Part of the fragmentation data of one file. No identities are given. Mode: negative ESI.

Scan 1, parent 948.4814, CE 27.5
>50%: 209.1179
15-50%: 78.9973, 106.9541, 225.8781, 399.1208, 502.4408, 895.8849

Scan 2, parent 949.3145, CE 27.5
>50%: 445.0930
15-50%: 159.0453, 199.0401, 241.0506, 283.0613
<15%: 109.0296, 135.0453, 161.0244, 171.0451, 198.0322, 213.0554, 240.0428, 243.0304, 285.0410, 291.0663, 308.0697, 309.0408, 323.0568, 335.0562, 403.0817, 446.0963, 489.0829

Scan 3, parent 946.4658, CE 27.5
>50%: 116.9284, 207.1019, 208.1057, 277.2165, 886.4785
15-50%: 106.1140, 225.1135, 397.1338, 492.8511, 510.4708, 790.9686, 837.9581

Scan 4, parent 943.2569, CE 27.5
>50%: 285.0403, 593.1302
15-50%: 227.0351, 255.0299, 284.0327, 594.1331
<15%: 145.0294, 151.0039, 229.0498, 256.0362, 257.0455, 286.0440

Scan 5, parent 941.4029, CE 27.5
>50%: 177.0558
15-50%: 93.0346, 147.0453
<15%: 118.9986, 119.0504, 131.0505, 133.0661, 145.0296, 149.0608, 159.0452, 175.0401, 178.0591, 265.0353, 695.4026

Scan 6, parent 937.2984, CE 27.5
>50%: 300.0276, 463.0884
15-50%: 271.0249, 301.0346
<15%: 151.0038, 178.9987, 243.0298, 255.0299, 272.0286, 464.0915

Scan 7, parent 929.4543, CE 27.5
>50%: 159.0452, 245.0454
15-50%: 201.0557, 559.2550, 683.4020
<15%: 131.0506, 133.0296, 135.0453, 143.0504, 158.0370, 160.0486, 173.0603, 246.0499, 395.2219, 413.2183, 441.2273, 491.3363, 515.2299, 529.2465, 545.2401, 560.2567, 684.4023

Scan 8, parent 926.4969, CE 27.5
>50%: 211.0760
15-50%: 71.0263, 116.9290, 134.8870, 209.1187, 210.0678

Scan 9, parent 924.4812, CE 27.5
>50%: 207.1029, 208.1042, 864.4917
15-50%: 172.9249, 225.1131, 255.2325, 307.3035, 317.9636

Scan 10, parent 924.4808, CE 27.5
>50%: 116.9286
15-50%: 182.0616, 219.1081, 332.1315

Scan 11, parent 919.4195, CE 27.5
>50%: 177.0558
15-50%: 93.0346, 147.0453
<15%: 96.9602, 118.9987, 119.0504, 131.0504, 133.0661, 145.0296, 149.0609, 159.0453, 175.0398, 178.0592, 265.0352, 265.1478

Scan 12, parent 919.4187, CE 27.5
>50%: 96.9602, 265.1479
15-50%: 177.0558
<15%: 93.0347, 119.0503, 131.0505, 133.0662, 145.0299, 147.0453, 159.0452, 266.1512

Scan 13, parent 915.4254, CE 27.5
>50%: 463.0883
15-50%: 271.0248, 300.0276
<15%: 151.0037, 226.0270, 243.0299, 254.0220, 255.0300, 272.0298, 301.0342, 464.0916

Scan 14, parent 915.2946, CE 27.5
>50%: 145.0296
15-50%: 75.0088, 117.0349, 119.0504, 221.0456, 362.1876
<15%: 135.0454, 161.0244, 163.0400, 165.0556, 177.0556, 191.0353, 194.0455, 223.0625, 239.1192, 285.0412, 360.1724, 380.1987, 406.1772, 436.1879, 600.2396, 871.3129

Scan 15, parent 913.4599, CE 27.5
>50%: 159.0452, 245.0455
15-50%: 201.0558, 543.2600, 667.4077
<15%: 116.9289, 130.0423, 131.0504, 135.0455, 143.0502, 160.0484, 173.0602, 203.0349, 246.0485, 255.2329, 277.2171, 369.1919, 407.2218, 515.2295, 529.2449, 544.2653, 668.4174

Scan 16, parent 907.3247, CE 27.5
>50%: 285.0403, 431.0985, 431.2276
15-50%: 227.0350, 255.0298, 284.0327, 432.1025
<15%: 71.0139, 101.0246, 229.0515, 256.0349, 257.0443, 286.0435, 389.2176, 432.2312

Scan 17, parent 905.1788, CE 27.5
>50%: 271.0248, 300.0276, 301.0351
15-50%: 151.0038, 255.0298, 447.0935, 463.0888, 609.1240, 803.1829
<15%: 107.0141, 145.0297, 160.0172, 175.0400, 178.9987, 227.0356, 243.0302, 272.0291, 299.0188, 302.0392, 623.1044, 785.1689, 861.1888

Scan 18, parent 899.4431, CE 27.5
>50%: 159.0452, 245.0455, 529.2447
15-50%: 201.0558, 515.2296, 653.3912
<15%: 130.0425, 131.0507, 133.0298, 135.0455, 143.0504, 158.0376, 160.0485, 173.0609, 246.0495, 251.1651, 369.1915, 383.2083, 393.2069, 516.2299, 530.2491, 654.3928

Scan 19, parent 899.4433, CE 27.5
>50%: 159.0452, 245.0455
15-50%: 201.0558, 515.2286, 529.2444, 653.3909
<15%: 130.0425, 131.0505, 135.0453, 143.0503, 158.0374, 160.0485, 173.0609, 203.0346, 246.0492, 369.1923, 379.1899, 383.2070, 393.2065, 516.2314, 530.2483, 654.3958

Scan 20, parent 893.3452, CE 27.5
>50%: 285.0403, 431.0983
15-50%: 227.0351, 255.0300, 284.0327
<15%: 71.0138, 101.0245, 229.0506, 256.0356, 286.0443, 375.2390, 417.2495, 432.1019

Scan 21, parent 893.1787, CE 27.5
>50%: 285.0405
15-50%: 239.0711, 255.0299, 284.0327, 487.1247, 773.1725
<15%: 107.0140, 109.0296, 151.0039, 185.0613, 227.0350, 229.0497, 255.1026, 257.0452, 281.0821, 286.0443, 299.0926, 300.0276, 325.0722, 367.0822, 774.1748, 791.1829

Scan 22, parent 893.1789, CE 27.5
>50%: 285.0406
15-50%: 151.0038, 255.0297, 284.0330, 300.0276, 301.0354, 463.0882, 487.1256, 773.1729
<15%: 107.0139, 109.0296, 227.0352, 229.0505, 239.0718, 257.0459, 271.0250, 281.0819, 286.0442, 299.0926, 367.0825, 774.1747, 791.1839

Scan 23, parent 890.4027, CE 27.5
>50%: 61.9883

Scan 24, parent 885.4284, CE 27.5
>50%: 159.0452, 245.0455, 515.2286
15-50%: 201.0558, 639.3741
<15%: 131.0503, 135.0453, 143.0504, 158.0376, 160.0484, 173.0605, 203.0354, 209.1197, 209.1548, 246.0491, 369.1916, 379.1910, 397.2016, 447.3128, 516.2301, 529.2466, 640.3815

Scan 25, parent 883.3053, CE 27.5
>50%: 145.0296
15-50%: 75.0088, 117.0348, 119.0504, 221.0456, 362.1874, 380.1978, 676.2514
<15%: 135.0454, 136.0766, 146.0332, 163.0401, 177.0557, 213.1401, 239.1190, 308.1765, 406.1771, 424.1876, 436.1886, 646.2407, 809.3043, 839.3141

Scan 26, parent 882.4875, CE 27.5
>50%: 61.9883
<15%: 223.1341

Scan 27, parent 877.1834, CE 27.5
>50%: 285.0406
15-50%: 255.0301, 284.0326, 713.1869
<15%: 75.0088, 93.0346, 107.0137, 151.0036, 161.0244, 223.0764, 227.0352, 229.0504, 256.0346, 257.0454, 286.0441, 417.2134, 447.0926, 471.1313, 671.1762, 714.1901, 757.1773

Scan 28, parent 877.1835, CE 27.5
>50%: 285.0404
15-50%: 227.0350, 255.0299, 284.0327, 757.1774
<15%: 75.0087, 93.0346, 111.0090, 151.0041, 187.0405, 223.0771, 229.0501, 256.0352, 257.0458, 286.0444, 447.0931, 758.1788, 775.1885

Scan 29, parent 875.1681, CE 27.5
>50%: 161.0246
15-50%: 75.0088, 133.0297, 255.0302, 284.0328, 285.0406, 593.1308
<15%: 135.0453, 145.0299, 151.0039, 162.0282, 179.0353, 227.0352, 229.0506, 237.0405, 594.1337, 609.1254

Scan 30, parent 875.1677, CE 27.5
>50%: 285.0404
15-50%: 255.0298, 284.0324
<15%: 109.0296, 151.0037, 161.0244, 187.0408, 227.0355, 227.0709, 229.0505, 257.0453, 266.0583, 281.0818, 286.0438, 307.0609, 447.0927, 527.0838, 545.0898, 603.0990, 755.1630, 773.1744, 831.1776

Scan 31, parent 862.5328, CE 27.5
>50%: 61.9883

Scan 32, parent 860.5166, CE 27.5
>50%: 61.9883

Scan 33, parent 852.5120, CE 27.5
>50%: 61.9883

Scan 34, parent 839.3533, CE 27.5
>50%: 116.9286
<15%: 99.9259, 117.9288

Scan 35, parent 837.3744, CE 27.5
>50%: 116.9287
<15%: 61.9884, 99.9259, 117.9289

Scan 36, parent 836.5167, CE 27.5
>50%: 61.9883

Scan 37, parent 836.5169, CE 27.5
>50%: 61.9883

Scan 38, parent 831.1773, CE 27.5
>50%: 285.0403
15-50%: 284.0326
<15%: 93.0346, 107.0139, 109.0295, 135.0453, 151.0038, 161.0245, 185.0607, 187.0401, 227.0354, 227.0710, 229.0506, 255.0298, 257.0454, 281.0818, 286.0438, 447.0932, 545.0875, 603.0990, 773.1730, 831.1785

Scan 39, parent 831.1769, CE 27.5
>50%: 161.0245, 285.0403
15-50%: 75.0087, 133.0296, 237.0403, 255.0298, 284.0326, 593.1298
<15%: 135.0453, 145.0296, 151.0038, 162.0278, 179.0350, 227.0351, 227.0703, 229.0503, 257.0455, 286.0439, 323.0771, 447.0934, 594.1328, 609.1248

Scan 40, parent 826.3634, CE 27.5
>50%: 78.9591
15-50%: 152.9960, 171.0064, 578.3099, 782.3739
<15%: 96.9696, 413.2184, 740.3601, 783.3737

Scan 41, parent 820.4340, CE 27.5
>50%: 61.9883

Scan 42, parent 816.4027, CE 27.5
>50%: 61.9883
<15%: 80.9652

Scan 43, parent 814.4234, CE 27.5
>50%: 61.9883

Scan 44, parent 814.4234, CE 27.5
>50%: 61.9883

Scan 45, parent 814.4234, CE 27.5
>50%: 61.9883

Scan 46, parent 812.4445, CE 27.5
>50%: 61.9883

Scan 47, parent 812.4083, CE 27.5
>50%: 61.9883
<15%: 116.9287

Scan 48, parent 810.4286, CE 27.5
>50%: 61.9883

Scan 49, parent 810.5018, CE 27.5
>50%: 61.9884

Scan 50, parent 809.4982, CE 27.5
>50%: 61.9884
15-50%: 81.0488, 244.7614, 277.2164, 290.7513, 367.6723, 664.6183

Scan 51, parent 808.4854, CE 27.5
>50%: 61.9883

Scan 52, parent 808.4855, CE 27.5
>50%: 61.9883

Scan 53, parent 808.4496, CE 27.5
>50%: 61.9883

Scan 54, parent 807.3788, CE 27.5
>50%: 59.0138, 141.0171
<15%: 61.9884

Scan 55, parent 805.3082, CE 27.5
>50%: 159.0453, 559.2549
15-50%: 135.0453, 395.2228, 560.2585
<15%: 61.9883, 131.0506, 158.0374, 160.0488, 161.0247, 201.0559, 225.0556, 239.0720, 245.0455, 379.2280, 399.2176, 441.2280, 485.2197

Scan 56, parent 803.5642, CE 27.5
>50%: 61.9883

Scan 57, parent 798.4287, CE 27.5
>50%: 61.9883

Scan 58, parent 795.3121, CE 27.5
>50%: 116.9286
<15%: 99.9259, 117.0194, 117.9288

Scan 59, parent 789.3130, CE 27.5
>50%: 159.0453, 543.2601
15-50%: 61.9883, 135.0453, 407.2224, 544.2639
<15%: 131.0507, 160.0487, 201.0562, 203.0350, 225.0552, 239.0721, 245.0457, 365.2108, 425.2323

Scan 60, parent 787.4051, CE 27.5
>50%: 61.9884
15-50%: 59.0139, 197.1192, 207.9525, 223.1334, 232.8490, 235.0828, 291.1986, 304.9200, 309.2074, 508.1196, 623.4442, 630.3241, 645.4742, 787.4047
<15%: 303.1551

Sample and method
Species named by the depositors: Nephrolepis auriculata
Instrument: Q Exactive
Data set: Reference metabolome of Nephrolepis auriculata, several tissues, redundant spectra removed
